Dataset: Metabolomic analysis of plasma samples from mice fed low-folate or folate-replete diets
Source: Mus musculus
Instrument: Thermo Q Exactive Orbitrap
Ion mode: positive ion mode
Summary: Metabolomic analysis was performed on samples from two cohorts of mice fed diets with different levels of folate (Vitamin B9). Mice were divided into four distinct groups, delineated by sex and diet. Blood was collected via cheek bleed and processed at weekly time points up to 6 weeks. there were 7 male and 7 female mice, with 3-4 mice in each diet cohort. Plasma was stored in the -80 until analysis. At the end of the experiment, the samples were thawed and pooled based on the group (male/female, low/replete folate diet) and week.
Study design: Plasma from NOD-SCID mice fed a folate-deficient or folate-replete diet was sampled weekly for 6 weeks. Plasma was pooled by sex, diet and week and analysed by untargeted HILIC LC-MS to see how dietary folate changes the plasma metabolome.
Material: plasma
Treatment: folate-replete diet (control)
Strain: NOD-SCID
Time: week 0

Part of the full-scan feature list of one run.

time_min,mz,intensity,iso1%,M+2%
7.45,964.136,1.9e5,-,-
7.45,116.084,1.5e5,-,-
7.45,96.983,1.1e5,-,-
7.47,764.495,7.8e5,-,-
7.47,160.035,5.1e5,-,-
7.47,910.432,4.3e5,-,-
7.47,219.019,3.5e5,-,-
7.47,827.262,2.7e5,-,-
7.47,728.948,1.8e5,-,-
7.47,178.123,1.4e5,-,-
7.47,420.332,1.4e5,-,-
7.47,208.155,1.2e5,-,-
7.47,157.084,1.1e5,-,-
7.49,731.239,8.7e5,45,-
7.49,764.620,7.5e5,-,-
7.49,892.861,7.3e5,-,-
7.49,927.685,6.7e5,-,-
7.49,158.093,5.1e5,-,-
7.49,826.832,3.4e5,-,-
7.49,985.141,2.9e5,-,-
7.49,835.118,2.7e5,-,-
7.49,835.218,2.6e5,-,-
7.49,194.048,2.3e5,-,-
7.49,866.706,2.0e5,-,-
7.49,758.647,1.5e5,-,-
7.49,371.122,1.2e5,-,-
7.49,126.066,1.0e5,-,-
7.51,910.934,8.4e5,-,-
7.51,911.185,6.9e5,-,-
7.51,157.097,3.4e5,-,-
7.51,827.118,2.7e5,-,-
7.51,121.088,2.7e5,-,-
7.51,964.470,2.6e5,-,-
7.51,333.172,2.4e5,-,-
7.51,737.253,2.3e5,-,-
7.51,498.281,2.2e5,-,-
7.51,896.573,2.1e5,-,-
7.51,96.999,1.7e5,-,-
7.51,151.097,1.4e5,-,-
7.51,166.048,1.1e5,-,-
7.51,154.044,1.1e5,-,-
7.51,113.071,9.9e4,-,-
7.53,826.689,2.7e5,-,-
7.53,122.049,1.4e5,-,-
7.55,116.037,6.2e5,-,-
7.55,892.717,5.5e5,-,-
7.55,871.926,3.4e5,-,-
7.55,854.698,2.5e5,-,-
7.55,221.017,1.8e5,-,-
7.55,758.923,1.5e5,-,-
7.55,135.060,9.9e4,-,-
7.57,241.155,4.1e5,-,-
7.57,852.911,2.5e5,112,-
7.57,192.131,1.1e5,-,-
7.59,211.105,4.7e5,-,-
7.59,243.145,2.0e5,-,-
7.59,143.118,1.4e5,-,-
7.60,893.719,2.5e5,-,-
7.60,113.035,2.0e5,-,-
7.60,217.119,1.5e5,-,-
7.60,120.081,1.4e5,-,-
7.62,126.091,3.7e5,-,-
7.62,871.626,3.1e5,-,-
7.62,764.745,2.8e5,-,-
7.62,213.123,2.8e5,-,-
7.64,122.081,7.8e5,-,-
7.64,970.921,6.1e5,-,-
7.64,212.106,5.6e5,-,-
7.64,175.058,2.3e5,-,-
7.64,798.253,2.2e5,-,-
7.64,878.770,2.0e5,-,-
7.64,874.032,1.9e5,-,-
7.66,783.508,3.6e5,-,-
7.66,212.082,3.1e5,-,-
7.66,872.027,1.9e5,-,-
7.66,183.078,1.6e5,-,-
7.66,135.107,1.6e5,-,-
7.66,911.937,1.5e5,-,-
7.66,866.848,1.5e5,-,-
7.68,226.045,7.3e5,-,-
7.68,118.065,6.0e5,-,-
7.68,826.546,3.9e5,-,-
7.68,269.149,3.7e5,-,-
7.68,878.929,2.2e5,-,-
7.68,141.066,2.2e5,-,-
7.68,137.106,1.8e5,-,-
7.68,156.102,1.4e5,-,-
7.68,223.108,1.2e5,-,-
7.70,255.134,5.8e5,-,-
7.70,204.063,3.7e5,-,-
7.70,144.096,3.2e5,-,-
7.70,120.053,2.9e5,-,-
7.70,137.060,2.8e5,-,-
7.70,964.638,1.9e5,-,-
7.70,156.138,1.8e5,-,-
7.70,95.049,1.7e5,-,-
7.70,129.092,1.6e5,-,-
7.70,280.121,1.4e5,-,-
7.72,797.249,3.6e5,-,-
7.72,91.054,3.3e5,-,-
